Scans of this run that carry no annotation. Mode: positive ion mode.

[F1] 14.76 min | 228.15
MZ:
55.054 57.069 79.054 81.068 91.053 93.066 105.032 105.067 119.084 195.114
height:
89 58 65 66 68 100 58 84 73 71

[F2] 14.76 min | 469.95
MZ:
164.919 443.207 444.207 445.196 451.211 452.213 459.181 460.180 461.177 465.302
height:
9 77 17 9 39 9 100 24 13 9

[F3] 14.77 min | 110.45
MZ:
55.051 55.054 58.064 59.071 62.928 65.036 67.053 77.036 79.051 80.971
height:
13 12 100 28 33 10 15 12 11 12

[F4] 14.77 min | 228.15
MZ:
57.067 77.036 77.038 79.054 91.053 93.066 93.069 105.067 119.084 195.114
height:
66 77 77 69 86 84 92 87 84 100

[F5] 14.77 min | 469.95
MZ:
142.936 164.919 371.163 443.204 444.207 445.199 451.208 459.181 460.186 461.186
height:
6 5 7 77 15 5 18 100 17 12

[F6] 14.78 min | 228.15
MZ:
55.053 69.068 77.036 81.068 91.051 93.068 105.069 107.084 119.082 195.113
height:
75 66 72 67 83 100 79 68 78 94

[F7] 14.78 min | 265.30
MZ:
57.069 105.070 119.085 124.038 133.102 169.097 195.102 211.130 256.264 256.300
height:
76 72 70 100 62 58 85 59 75 60

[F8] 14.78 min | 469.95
MZ:
142.936 443.204 444.213 445.193 445.210 451.208 459.178 460.180 461.174 465.304
height:
4 64 10 3 4 7 100 13 9 3

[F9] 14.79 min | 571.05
MZ:
164.919 371.165 511.276 513.303 515.293 517.312 529.313 535.224 535.256 536.234
height:
26 22 23 29 24 28 25 100 38 33

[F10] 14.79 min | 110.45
MZ:
55.051 58.064 59.071 62.926 67.051 67.053 77.036 79.054 80.971 91.053
height:
11 100 27 30 9 10 12 10 10 10

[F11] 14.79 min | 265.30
MZ:
55.051 55.054 57.068 81.067 105.069 124.035 195.098 195.102 211.128 256.262
height:
69 65 59 70 63 64 93 56 95 100

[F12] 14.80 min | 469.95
MZ:
142.938 443.204 444.210 445.207 451.208 459.181 460.183 461.174 463.187 465.301
height:
4 77 14 4 4 100 15 13 2 3

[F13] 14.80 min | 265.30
MZ:
57.068 124.035 124.038 141.088 195.098 195.106 211.130 211.136 211.140 256.262
height:
58 58 58 61 57 52 100 59 51 63

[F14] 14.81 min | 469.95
MZ:
142.935 443.205 443.234 444.213 445.202 451.202 459.178 460.177 461.174 462.185
height:
6 79 3 11 4 3 100 14 10 3

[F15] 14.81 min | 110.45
MZ:
55.053 58.064 59.071 62.928 65.037 67.053 77.036 77.038 79.054 80.971
height:
11 100 21 26 12 9 12 11 10 10

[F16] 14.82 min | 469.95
MZ:
142.938 443.205 444.210 445.205 451.205 459.181 460.183 461.177 462.185 465.311
height:
6 79 13 4 2 100 16 10 2 3

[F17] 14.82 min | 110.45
MZ:
55.051 55.054 58.064 59.072 62.928 65.037 67.053 77.037 79.054 80.971
height:
16 18 100 36 32 15 16 17 18 17

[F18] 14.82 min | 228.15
MZ:
55.054 79.052 81.070 91.053 93.068 93.072 105.067 119.084 195.109 195.113
height:
58 59 67 71 81 60 60 64 78 100

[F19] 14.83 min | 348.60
MZ:
98.982 105.067 164.919 203.054 210.105 327.071 330.332 341.251 341.267 341.280
height:
48 29 33 27 35 30 34 44 100 29

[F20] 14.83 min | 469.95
MZ:
142.936 443.207 444.210 445.198 445.210 459.180 460.183 461.177 462.185 465.304
height:
4 61 12 3 3 100 11 8 2 1

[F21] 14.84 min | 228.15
MZ:
55.053 79.051 81.068 91.053 93.068 105.069 119.084 195.109 195.113 195.117
height:
100 70 75 71 93 80 61 88 86 78

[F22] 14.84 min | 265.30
MZ:
67.054 105.067 105.070 119.087 141.088 195.100 195.108 211.126 211.130 256.264
height:
61 62 66 52 66 86 54 66 100 91

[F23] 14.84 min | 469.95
MZ:
142.938 443.207 443.237 444.213 445.210 459.180 460.186 460.213 461.174 462.188
height:
5 72 2 13 4 100 14 2 9 2

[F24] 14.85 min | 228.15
MZ:
55.053 57.069 77.038 79.052 91.053 93.066 93.069 105.067 195.111 195.115
height:
83 70 69 75 95 87 95 78 100 98

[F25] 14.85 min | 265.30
MZ:
55.052 81.071 105.067 119.084 141.087 147.079 195.101 256.257 256.264 257.152
height:
76 89 87 72 70 82 70 96 100 71

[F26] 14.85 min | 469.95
MZ:
142.936 164.917 443.207 444.209 445.204 459.180 460.185 461.173 462.175 465.304
height:
5 2 70 11 4 100 14 11 2 1

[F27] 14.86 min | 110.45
MZ:
55.052 58.064 59.071 62.926 62.929 65.037 67.053 77.035 77.037 79.052
height:
13 100 26 29 25 11 13 9 13 12

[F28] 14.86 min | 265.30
MZ:
55.052 57.068 81.071 105.070 195.099 211.128 211.132 211.140 256.261 256.266
height:
83 100 74 73 73 94 83 81 73 79

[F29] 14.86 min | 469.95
MZ:
443.207 444.206 444.212 444.218 445.207 459.180 460.173 460.182 461.173 461.182
height:
67 13 10 9 6 100 10 14 10 9

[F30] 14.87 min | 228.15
MZ:
55.052 57.068 79.051 81.068 91.053 91.055 93.068 105.064 105.067 195.113
height:
95 100 90 74 78 72 87 75 76 71

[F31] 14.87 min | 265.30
MZ:
57.067 81.066 105.067 109.100 133.097 211.130 256.259 256.266 256.295 256.300
height:
73 54 88 55 55 60 100 67 55 65

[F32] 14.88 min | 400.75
MZ:
121.099 164.916 164.921 164.925 385.235 385.241 399.166 399.171 399.177 399.182
height:
76 100 83 68 61 64 68 60 92 75

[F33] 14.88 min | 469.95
MZ:
142.934 142.939 443.207 443.219 444.207 444.221 459.177 460.180 460.201 461.180
height:
5 6 69 25 14 6 100 17 6 9

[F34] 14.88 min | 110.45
MZ:
51.021 55.054 58.064 59.071 62.928 65.036 67.052 77.037 80.971 93.042
height:
9 14 100 29 31 9 13 15 11 9

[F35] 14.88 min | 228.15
MZ:
55.051 55.055 77.037 79.052 81.068 91.051 91.053 93.069 105.067 107.083
height:
90 60 72 69 74 61 61 100 92 62

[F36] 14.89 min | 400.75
MZ:
164.919 164.927 164.930 327.079 327.084 371.160 385.227 387.252 399.177 399.182
height:
100 52 42 47 35 41 42 37 50 32

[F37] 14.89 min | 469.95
MZ:
142.938 164.921 443.204 444.212 445.195 445.216 447.215 459.177 460.183 461.174
height:
6 6 74 14 5 5 7 100 18 14

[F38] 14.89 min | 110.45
MZ:
55.052 58.064 59.072 62.928 65.037 67.052 77.037 80.970 80.972 91.053
height:
16 100 26 31 9 12 12 11 12 9

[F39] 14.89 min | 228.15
MZ:
55.052 57.068 77.036 79.051 79.054 91.053 93.068 105.067 105.070 119.084
height:
79 71 83 82 91 88 100 86 69 87

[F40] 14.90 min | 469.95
MZ:
164.918 443.204 444.204 445.201 445.219 451.211 459.177 460.180 461.174 465.310
height:
12 72 14 5 6 6 100 16 9 5

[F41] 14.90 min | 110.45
MZ:
55.052 58.064 59.072 62.928 65.036 67.052 77.036 79.052 80.972 91.053
height:
18 100 25 33 10 13 14 10 12 10

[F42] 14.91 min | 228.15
MZ:
55.054 77.036 79.054 91.050 91.053 93.068 93.070 95.083 105.067 119.082
height:
100 86 85 85 93 92 94 76 95 79

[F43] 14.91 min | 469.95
MZ:
142.934 164.919 443.204 443.240 444.210 447.224 459.180 459.210 460.180 461.180
height:
11 19 79 12 16 8 100 8 23 15

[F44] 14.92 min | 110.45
MZ:
55.054 58.064 59.071 62.928 64.926 67.053 77.037 77.040 79.052 80.971
height:
18 100 28 36 9 15 14 12 10 13

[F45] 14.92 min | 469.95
MZ:
142.939 164.919 439.282 443.204 444.218 447.212 459.177 460.180 461.180 467.275
height:
12 34 15 89 18 15 100 20 19 14

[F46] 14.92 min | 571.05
MZ:
164.919 515.290 517.306 521.269 525.315 527.331 531.330 535.230 536.234 537.229
height:
16 18 13 14 12 14 12 100 38 13

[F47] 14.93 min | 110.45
MZ:
55.052 58.064 59.072 62.928 65.037 67.053 77.037 80.972 91.053 93.042
height:
21 100 30 34 16 12 19 15 13 12

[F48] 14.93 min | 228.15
MZ:
55.052 57.068 77.036 79.051 91.051 91.054 93.068 105.069 107.081 119.085
height:
70 72 74 68 79 71 100 65 60 60

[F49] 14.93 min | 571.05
MZ:
164.917 339.151 515.306 525.319 529.300 529.335 531.314 535.227 535.256 536.237
height:
12 8 8 9 8 10 10 100 18 31

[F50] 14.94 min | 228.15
MZ:
55.051 55.054 77.036 79.051 91.051 93.069 105.066 105.069 107.084 119.082
height:
72 86 76 62 79 100 68 62 59 57

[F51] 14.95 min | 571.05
MZ:
515.302 535.204 535.230 535.236 535.259 536.218 536.231 536.237 536.244 536.253
height:
11 10 100 93 11 13 26 26 24 11

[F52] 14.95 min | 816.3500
MZ:
645.350 645.403 687.369 699.227 699.246 793.241 794.242 794.265 809.219 810.213
height:
24 20 22 19 22 100 46 37 35 24

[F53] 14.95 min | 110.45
MZ:
55.054 58.064 59.072 62.928 65.036 67.053 77.037 79.054 80.972 93.041
height:
13 100 25 30 9 11 14 11 12 9

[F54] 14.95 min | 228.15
MZ:
55.052 77.036 77.038 79.052 91.053 93.069 95.083 105.066 107.048 119.084
height:
100 70 65 86 96 96 70 94 64 72

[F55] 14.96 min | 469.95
MZ:
164.918 443.198 443.207 443.213 444.209 451.202 459.162 459.180 459.186 460.180
height:
46 58 69 69 25 25 36 100 92 27

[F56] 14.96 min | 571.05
MZ:
164.921 515.306 527.338 529.280 529.297 531.333 535.230 536.237 537.226 537.255
height:
12 7 9 8 7 8 100 30 7 7

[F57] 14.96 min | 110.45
MZ:
55.051 55.054 58.063 59.071 62.929 67.053 77.037 79.052 80.971 93.045
height:
15 17 100 29 33 14 18 10 14 11

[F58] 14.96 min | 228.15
MZ:
55.054 67.052 77.037 79.054 81.067 91.051 91.054 93.069 105.066 105.069
height:
100 66 65 65 60 86 79 89 86 58

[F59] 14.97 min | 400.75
MZ:
119.084 164.917 269.245 269.249 327.076 327.081 389.218 399.174 399.180 399.188
height:
58 86 99 100 71 53 62 58 62 72

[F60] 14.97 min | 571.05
MZ:
164.921 515.296 517.306 525.306 525.325 527.273 535.233 536.227 537.232 537.248
height:
9 9 10 8 8 8 100 28 9 9

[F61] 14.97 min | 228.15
MZ:
55.054 57.068 77.037 79.052 79.055 81.070 91.051 91.054 93.069 105.067
height:
76 67 72 65 86 69 71 76 98 100

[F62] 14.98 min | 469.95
MZ:
164.916 164.919 443.195 443.201 443.207 443.219 459.180 459.186 459.201 465.259
height:
42 44 41 68 80 41 100 60 37 37

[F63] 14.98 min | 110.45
MZ:
55.051 55.054 58.064 59.072 62.928 65.036 67.052 77.036 79.051 80.971
height:
12 13 100 25 31 11 12 15 11 14

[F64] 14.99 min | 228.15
MZ:
55.052 55.055 77.036 77.038 81.068 81.071 91.054 93.069 105.067 119.081
height:
78 64 61 78 67 76 64 100 66 60

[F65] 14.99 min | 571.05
MZ:
164.916 515.299 529.274 531.265 535.233 536.230 536.247 536.263 537.235 539.294
height:
20 14 13 16 100 48 33 12 13 12

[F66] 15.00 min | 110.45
MZ:
55.052 58.064 59.071 62.928 64.925 67.053 77.037 79.052 80.971 80.974
height:
16 100 30 40 11 12 15 10 13 17

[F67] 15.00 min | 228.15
MZ:
55.052 57.068 67.053 77.037 79.054 81.068 91.053 91.055 93.068 105.069
height:
96 73 61 82 63 59 85 60 100 77

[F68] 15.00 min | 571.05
MZ:
164.917 513.306 515.305 517.312 527.334 531.271 535.230 536.240 537.242 555.307
height:
20 16 22 26 16 17 100 31 18 18

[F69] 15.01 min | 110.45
MZ:
55.053 58.064 59.071 62.928 65.037 67.051 67.053 77.038 80.971 91.053
height:
17 100 29 31 10 10 13 12 13 9

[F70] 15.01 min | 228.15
MZ:
55.052 57.067 57.069 77.037 79.051 79.054 91.053 93.069 105.067 145.101
height:
80 64 90 82 68 61 77 100 81 60

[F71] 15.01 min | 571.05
MZ:
164.919 513.303 515.258 515.296 535.207 535.223 535.233 536.221 536.230 541.287
height:
30 25 26 24 32 72 100 25 33 25

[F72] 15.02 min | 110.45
MZ:
55.052 58.064 59.071 62.928 64.925 65.037 67.053 77.036 80.971 93.043
height:
16 100 24 34 8 10 13 9 10 9

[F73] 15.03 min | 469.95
MZ:
164.916 443.195 443.201 443.213 451.210 457.257 459.168 459.174 459.189 459.352
height:
41 41 87 80 28 36 92 100 44 31

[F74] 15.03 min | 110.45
MZ:
55.052 58.063 59.071 62.928 65.036 77.036 80.970 80.972 93.042 93.045
height:
11 100 29 33 11 11 10 12 10 10

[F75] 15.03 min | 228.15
MZ:
55.053 57.070 67.053 77.037 79.052 91.052 93.068 105.068 107.082 119.082
height:
100 88 75 64 60 84 79 64 58 57

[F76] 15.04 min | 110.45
MZ:
55.054 58.064 59.072 62.928 65.036 67.053 77.036 79.052 80.971 93.043
height:
16 100 34 35 12 15 13 10 14 9

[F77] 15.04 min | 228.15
MZ:
55.053 57.067 77.036 79.052 91.053 93.066 93.069 95.082 105.066 119.084
height:
100 67 74 76 98 90 94 59 87 83

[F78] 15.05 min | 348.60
MZ:
88.074 98.982 106.084 164.921 210.108 330.337 330.347 331.328 331.335 331.341
height:
13 11 14 11 11 100 40 14 26 20

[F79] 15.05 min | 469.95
MZ:
164.918 439.192 443.205 444.207 449.269 459.181 459.358 461.190 465.268 465.302
height:
48 26 61 27 28 100 37 26 26 28

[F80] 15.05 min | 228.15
MZ:
55.053 77.037 79.051 79.054 91.051 93.068 95.084 105.066 105.069 119.084
height:
98 100 57 68 70 86 90 57 77 71

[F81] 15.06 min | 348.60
MZ:
70.064 88.073 98.982 106.080 106.086 312.326 312.334 330.337 331.338 331.343
height:
6 7 7 6 8 6 7 100 22 21

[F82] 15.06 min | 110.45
MZ:
55.053 58.064 59.072 62.928 67.052 77.037 79.052 80.971 91.051 93.042
height:
13 100 34 28 11 11 10 14 10 11

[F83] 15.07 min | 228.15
MZ:
55.053 57.069 77.037 77.040 79.052 91.053 93.068 105.066 119.082 119.086
height:
85 75 96 63 60 81 100 85 60 67

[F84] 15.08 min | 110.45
MZ:
55.053 58.064 59.071 62.927 65.036 67.051 67.053 77.037 80.972 91.053
height:
16 100 25 25 12 11 10 9 10 9

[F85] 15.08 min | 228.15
MZ:
55.052 77.037 91.051 91.054 93.069 95.081 95.084 105.069 107.083 119.082
height:
90 83 78 63 100 64 77 89 65 69

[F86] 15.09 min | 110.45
MZ:
55.052 58.064 59.072 62.929 65.036 67.052 77.037 80.970 80.972 93.043
height:
15 100 30 28 11 16 12 10 11 10

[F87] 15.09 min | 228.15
MZ:
55.052 57.068 77.037 79.054 91.053 91.055 93.066 93.069 95.084 105.067
height:
60 62 80 61 100 65 75 81 60 78

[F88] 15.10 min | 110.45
MZ:
55.052 58.064 59.071 62.928 65.036 67.053 77.037 79.052 80.972 91.053
height:
13 100 20 31 9 10 12 9 9 8

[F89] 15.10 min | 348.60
MZ:
57.069 70.063 88.074 102.091 106.083 286.304 312.328 330.336 331.337 332.342
height:
3 2 6 1 5 2 6 100 16 2

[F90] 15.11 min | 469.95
MZ:
164.917 443.204 443.222 449.265 451.261 455.257 457.248 457.287 459.180 459.361
height:
56 84 61 27 27 29 28 31 100 32

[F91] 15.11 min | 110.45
MZ:
55.052 58.064 59.071 62.928 65.037 67.052 67.054 80.972 91.053 93.042
height:
14 100 25 26 11 10 11 11 10 10

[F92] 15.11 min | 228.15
MZ:
55.052 77.036 77.038 79.052 79.055 81.068 91.051 91.054 93.068 105.067
height:
71 54 55 57 62 56 74 63 100 71

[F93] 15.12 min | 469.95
MZ:
164.921 443.207 443.239 447.274 448.275 457.257 459.183 459.210
height:
36 63 26 23 23 23 100 28

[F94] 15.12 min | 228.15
MZ:
55.052 57.067 77.036 77.038 79.054 91.053 93.069 105.067 119.082 121.101
height:
83 64 68 69 81 79 100 92 58 59

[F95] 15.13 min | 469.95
MZ:
142.943 164.917 164.921 443.195 443.204 443.216 449.268 459.174 459.183 459.195
height:
52 59 41 67 79 61 45 100 78 50

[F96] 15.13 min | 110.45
MZ:
55.052 58.064 59.072 62.927 65.036 67.053 77.037 79.052 80.971 93.042
height:
12 100 28 26 10 13 12 9 10 10

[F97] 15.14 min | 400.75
MZ:
164.919 385.287 385.298 385.304 398.209 398.226 398.232 398.240 398.246 399.224
height:
20 52 54 35 24 100 83 44 19 29

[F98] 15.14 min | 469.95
MZ:
142.939 164.917 164.930 367.278 443.201 457.257 459.177 461.246
height:
48 52 36 61 73 44 100 36

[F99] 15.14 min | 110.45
MZ:
55.052 58.064 59.072 62.927 65.037 67.052 77.037 79.052 80.972 93.043
height:
16 100 29 29 11 12 12 11 12 14

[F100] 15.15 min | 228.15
MZ:
55.052 77.037 79.050 91.053 91.055 93.066 93.069 105.067 105.070 131.083
height:
98 66 66 91 71 77 100 87 67 62

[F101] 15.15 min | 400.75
MZ:
152.066 164.923 269.148 371.208 374.341 385.295 386.291 398.229 399.171 399.233
height:
8 11 9 7 7 46 10 100 6 20

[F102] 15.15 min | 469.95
MZ:
142.936 164.923 367.286 407.278 443.207 459.177 467.280
height:
45 50 47 40 54 100 31

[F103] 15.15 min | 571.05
MZ:
164.923 457.182 515.292 519.178 520.189 521.173 521.192 527.292 535.233 547.254
height:
11 12 12 100 24 19 20 11 11 11

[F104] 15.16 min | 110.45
MZ:
55.052 58.064 59.072 62.927 65.037 67.053 77.038 80.971 91.053 93.043
height:
14 100 24 34 11 15 14 13 12 11

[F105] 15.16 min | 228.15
MZ:
55.051 55.053 57.068 77.036 79.052 91.051 91.055 93.066 95.081 105.067
height:
98 100 74 76 64 87 60 86 69 69

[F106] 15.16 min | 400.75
MZ:
152.065 164.916 269.148 283.266 374.344 385.293 386.293 387.249 398.223 399.224
height:
7 8 10 5 5 33 12 4 100 18

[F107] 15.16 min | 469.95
MZ:
142.936 164.917 367.291 393.197 443.201 445.275 453.309 459.180 463.262 465.286
height:
69 62 51 60 100 42 49 99 46 43

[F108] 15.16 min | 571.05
MZ:
164.921 519.156 519.178 519.184 520.170 520.183 520.196 521.166 521.179 521.185
height:
15 14 98 100 16 26 20 20 23 19

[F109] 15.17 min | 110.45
MZ:
55.052 58.064 59.071 62.927 65.037 67.052 77.037 80.971 93.042 93.045
height:
14 100 25 36 10 14 13 14 12 10

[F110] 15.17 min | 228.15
MZ:
55.052 77.037 79.052 91.053 93.068 93.070 105.067 107.081 119.082 131.082
height:
63 95 74 81 100 78 91 71 72 84

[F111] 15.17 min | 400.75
MZ:
269.148 385.287 385.295 386.285 386.291 398.229 399.213 399.221 399.227 399.241
height:
8 25 26 6 9 100 6 17 18 7

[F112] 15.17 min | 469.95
MZ:
142.936 164.919 367.272 367.288 443.198 448.263 449.238 457.257 459.183 465.307
height:
48 55 58 62 78 40 42 39 100 42

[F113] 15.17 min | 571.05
MZ:
164.923 457.179 515.302 519.181 520.183 521.173 521.198 527.328 535.233 551.337
height:
15 9 13 100 23 21 12 12 11 10

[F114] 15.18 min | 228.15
MZ:
55.053 57.068 77.036 79.054 91.053 93.069 105.067 119.082 133.098 157.096
height:
83 69 74 61 100 96 70 58 57 49

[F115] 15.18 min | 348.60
MZ:
88.073 88.077 98.981 98.984 106.086 312.323 330.336 331.335 331.340 331.345
height:
5 4 4 4 5 7 100 15 21 16

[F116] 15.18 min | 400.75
MZ:
152.066 269.143 269.148 385.282 385.290 385.298 398.226 399.213 399.221 399.230
height:
6 5 7 11 19 16 100 6 13 16

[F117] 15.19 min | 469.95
MZ:
142.939 164.917 164.921 164.925 367.283 443.198 443.207 459.174 459.189 459.195
height:
49 58 67 45 58 49 100 99 58 46

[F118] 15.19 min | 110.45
MZ:
55.051 55.054 58.064 59.071 62.929 65.038 67.053 79.052 80.971 93.043
height:
10 10 100 25 25 9 10 9 10 9

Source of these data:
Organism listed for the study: Water
Sample: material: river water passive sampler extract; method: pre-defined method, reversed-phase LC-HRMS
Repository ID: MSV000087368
